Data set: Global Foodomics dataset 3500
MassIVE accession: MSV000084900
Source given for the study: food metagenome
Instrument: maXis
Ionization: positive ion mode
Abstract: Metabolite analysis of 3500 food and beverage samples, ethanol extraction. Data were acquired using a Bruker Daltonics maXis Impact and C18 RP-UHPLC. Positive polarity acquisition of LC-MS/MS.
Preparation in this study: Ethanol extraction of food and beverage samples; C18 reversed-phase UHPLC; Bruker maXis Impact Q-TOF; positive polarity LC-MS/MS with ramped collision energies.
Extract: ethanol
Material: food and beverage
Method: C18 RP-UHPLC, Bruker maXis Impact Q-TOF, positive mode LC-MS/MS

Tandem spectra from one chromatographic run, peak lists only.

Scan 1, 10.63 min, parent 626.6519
strong (>30%): 624.035 623.031
medium (5-30%): 625.035 622.042 559.020 541.011 478.993 476.996 190.899

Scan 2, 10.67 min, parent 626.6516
strong (>30%): 624.031 623.033
medium (5-30%): 625.041 622.029 559.020 541.005 478.988 190.901
weak (<5%): 542.012 393.973

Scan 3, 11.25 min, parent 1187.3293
strong (>30%): 1187.336 309.279
medium (5-30%): 1185.453 1185.133 1184.858 1184.123 1183.796 310.280 227.200
weak (<5%): 1184.769

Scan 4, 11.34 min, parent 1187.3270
strong (>30%): 1187.332 309.279
medium (5-30%): 1184.808 1184.115 1183.788 310.279 227.200
weak (<5%): 1185.438 1184.458 1183.446

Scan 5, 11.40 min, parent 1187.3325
strong (>30%): 1187.331 309.276
medium (5-30%): 1185.127 1184.805 1184.450 1184.110 1183.436 310.283 227.202
weak (<5%): 1184.350

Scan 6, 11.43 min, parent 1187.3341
strong (>30%): 1187.334
medium (5-30%): 1185.126 1184.446 1184.116 1183.779 1183.445 310.281 309.279 227.201
weak (<5%): 1185.463

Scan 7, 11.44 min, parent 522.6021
strong (>30%): 522.598
weak (<5%): 381.332 298.345

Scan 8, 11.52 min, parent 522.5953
strong (>30%): 522.597
medium (5-30%): 298.344

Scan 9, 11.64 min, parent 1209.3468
strong (>30%): 1209.350
medium (5-30%): 1154.100 310.279 309.277 227.199
weak (<5%): 1154.772 1154.409 228.203

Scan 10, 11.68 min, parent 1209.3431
strong (>30%): 1209.344
medium (5-30%): 309.278
weak (<5%): 1207.801 1206.816 1205.461 569.406 311.291 310.281 227.199

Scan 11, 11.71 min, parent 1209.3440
strong (>30%): 1209.349
medium (5-30%): 1154.776 309.279
weak (<5%): 1155.453 1154.432 745.506 310.276 227.201

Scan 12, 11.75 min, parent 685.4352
strong (>30%): 685.437

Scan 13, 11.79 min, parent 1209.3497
strong (>30%): 1209.347
medium (5-30%): 310.280 309.279
weak (<5%): 1207.359 1206.858 1155.454 1154.109 227.198

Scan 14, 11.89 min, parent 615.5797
strong (>30%): 615.581
weak (<5%): 613.423

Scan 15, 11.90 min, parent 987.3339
strong (>30%): 987.335
medium (5-30%): 309.279 307.266

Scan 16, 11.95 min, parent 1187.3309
strong (>30%): 1187.332
medium (5-30%): 309.276 227.200
weak (<5%): 1185.452 1185.358 1185.124 1184.835 1184.444 1184.126 1183.444

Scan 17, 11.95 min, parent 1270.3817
strong (>30%): 1270.382
medium (5-30%): 1268.384 1267.883 1267.383 1188.328 1187.833 1187.331 1186.834 309.278 307.261

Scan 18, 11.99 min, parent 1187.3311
strong (>30%): 1187.332
medium (5-30%): 1184.798 309.277
weak (<5%): 1185.351 1185.121 1184.453 1184.109 1183.770 310.285 265.248

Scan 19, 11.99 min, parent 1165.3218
strong (>30%): 1165.316
medium (5-30%): 1162.815 1161.786 309.280
weak (<5%): 1163.329 1162.305 1161.434 1161.303 1110.397 265.245

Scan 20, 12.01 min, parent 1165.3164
strong (>30%): 1165.318
medium (5-30%): 1161.807 310.282 309.277 227.198
weak (<5%): 1163.303 1162.829 1162.326 1161.324 265.251

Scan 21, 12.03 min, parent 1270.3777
strong (>30%): 1270.381
medium (5-30%): 1267.890 1267.398 1187.839 1187.326 309.277 307.263
weak (<5%): 1266.875 1186.824 310.281

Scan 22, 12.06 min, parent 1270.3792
strong (>30%): 1270.383
medium (5-30%): 1268.419 1267.894 1267.381 1266.877 1187.836 1187.328 1186.832 310.281 309.279

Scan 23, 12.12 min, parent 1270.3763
strong (>30%): 1270.384
medium (5-30%): 1267.895 1267.389 1266.878 1187.823 1187.334 1186.829 309.281 307.261
weak (<5%): 1268.398

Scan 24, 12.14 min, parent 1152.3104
strong (>30%): 1152.310
medium (5-30%): 1150.082 1149.781 309.277 227.201

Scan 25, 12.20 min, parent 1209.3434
strong (>30%): 1209.346
medium (5-30%): 309.277
weak (<5%): 1206.869 1205.816 310.285 227.197

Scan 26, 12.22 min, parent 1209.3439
strong (>30%): 1209.343
medium (5-30%): 309.277 227.199
weak (<5%): 1207.831 1206.860 1205.814 1154.796 1154.434 310.278 228.205

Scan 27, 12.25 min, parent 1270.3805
strong (>30%): 1270.382
medium (5-30%): 1268.398 1267.887 1267.390 1266.879 309.278 307.264
weak (<5%): 1187.832 1187.339 310.284

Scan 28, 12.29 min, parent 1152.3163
strong (>30%): 1152.306
medium (5-30%): 1150.426 1148.310 309.278 227.199
weak (<5%): 1149.097

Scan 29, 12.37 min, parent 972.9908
strong (>30%): 972.993
medium (5-30%): 971.313 970.997 970.324 969.994 969.655 906.759 905.745 903.740 309.278

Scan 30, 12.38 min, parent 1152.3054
strong (>30%): 1152.312
medium (5-30%): 309.285 227.199
weak (<5%): 1149.822 1149.768 1149.330 1148.824 1148.314 310.283 283.260

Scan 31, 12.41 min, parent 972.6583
strong (>30%): 972.657
medium (5-30%): 970.662 970.327 970.002 969.666 905.763 310.281 309.279
weak (<5%): 906.745

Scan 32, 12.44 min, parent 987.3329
strong (>30%): 987.333
medium (5-30%): 310.281 309.277
weak (<5%): 985.664 307.260 263.235

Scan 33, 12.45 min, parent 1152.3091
strong (>30%): 1152.311
medium (5-30%): 309.279
weak (<5%): 1150.100 1149.429 1148.817 310.279 227.199

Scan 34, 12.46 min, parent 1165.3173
strong (>30%): 1165.318
medium (5-30%): 309.278
weak (<5%): 1163.355 1162.827 1162.331 1161.769 1161.319 569.402 310.281 227.200

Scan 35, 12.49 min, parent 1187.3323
strong (>30%): 1187.330
medium (5-30%): 1185.120 1184.787 1183.789 309.280
weak (<5%): 1185.445 1184.449 1184.117 1183.452 227.199

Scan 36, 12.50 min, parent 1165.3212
strong (>30%): 1165.319
medium (5-30%): 309.276
weak (<5%): 1162.804 1162.340 1161.793 1161.305 310.282 265.250 227.199 109.101

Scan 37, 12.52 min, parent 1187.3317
strong (>30%): 1187.333
medium (5-30%): 1184.783 1184.455 1183.781 309.278
weak (<5%): 1185.457 1185.115 1184.116 1183.443 227.199

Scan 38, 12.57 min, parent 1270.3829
strong (>30%): 1270.383
medium (5-30%): 1268.377 1267.902 1267.384 1266.890 1187.334 309.279 307.262
weak (<5%): 1187.841 310.281

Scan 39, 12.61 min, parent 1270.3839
strong (>30%): 1270.378
medium (5-30%): 1268.405 1267.887 1267.389 1266.886 309.278
weak (<5%): 1187.841 1186.827 310.286 307.263

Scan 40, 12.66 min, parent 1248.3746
strong (>30%): 1248.367
medium (5-30%): 1245.870 1245.370 1244.870 1244.371 1165.309 309.277 307.265
weak (<5%): 1246.383 310.280

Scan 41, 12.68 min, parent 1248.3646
strong (>30%): 1248.369
medium (5-30%): 1246.377 1245.885 1245.378 1244.861 1244.359 309.274 307.262
weak (<5%): 1165.809 1165.320

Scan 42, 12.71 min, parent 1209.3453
strong (>30%): 1209.340
medium (5-30%): 309.277 227.200
weak (<5%): 1207.362 1206.834 310.279 228.204

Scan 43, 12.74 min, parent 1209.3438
strong (>30%): 1209.343
medium (5-30%): 310.280 309.279
weak (<5%): 1206.873 1206.130 1205.823 265.251 227.202

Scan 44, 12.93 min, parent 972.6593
strong (>30%): 972.661
medium (5-30%): 905.753 904.749 903.736 309.277
weak (<5%): 970.649 970.000 906.760

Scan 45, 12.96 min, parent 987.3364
strong (>30%): 987.333
medium (5-30%): 985.686 309.280
weak (<5%): 985.207 984.680 310.282

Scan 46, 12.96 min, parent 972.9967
strong (>30%): 972.994
medium (5-30%): 970.988 970.335 905.750 309.281
weak (<5%): 971.300 969.643 904.742 903.740 310.279

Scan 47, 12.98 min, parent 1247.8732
strong (>30%): 1247.866
medium (5-30%): 1245.882 1245.377 1244.867 1244.358 1243.856 1165.319 309.277 308.267 307.260

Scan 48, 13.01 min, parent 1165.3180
strong (>30%): 1165.318
medium (5-30%): 309.279 227.196
weak (<5%): 1163.355 1162.846 1162.782 1162.334 1161.828 310.283 265.253

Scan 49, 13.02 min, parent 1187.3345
strong (>30%): 1187.331
medium (5-30%): 1185.447 1184.447 309.276
weak (<5%): 1185.123 1184.791 1184.108 1183.778 1183.439 228.199

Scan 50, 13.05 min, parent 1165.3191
strong (>30%): 1165.321
medium (5-30%): 309.277
weak (<5%): 1163.353 1162.834 1162.314 1161.783 1161.299 1110.395 310.279 227.200

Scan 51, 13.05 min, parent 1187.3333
strong (>30%): 1187.333
medium (5-30%): 1184.464 309.278
weak (<5%): 1185.793 1185.364 1185.115 1184.822 1183.781 1183.445 227.200
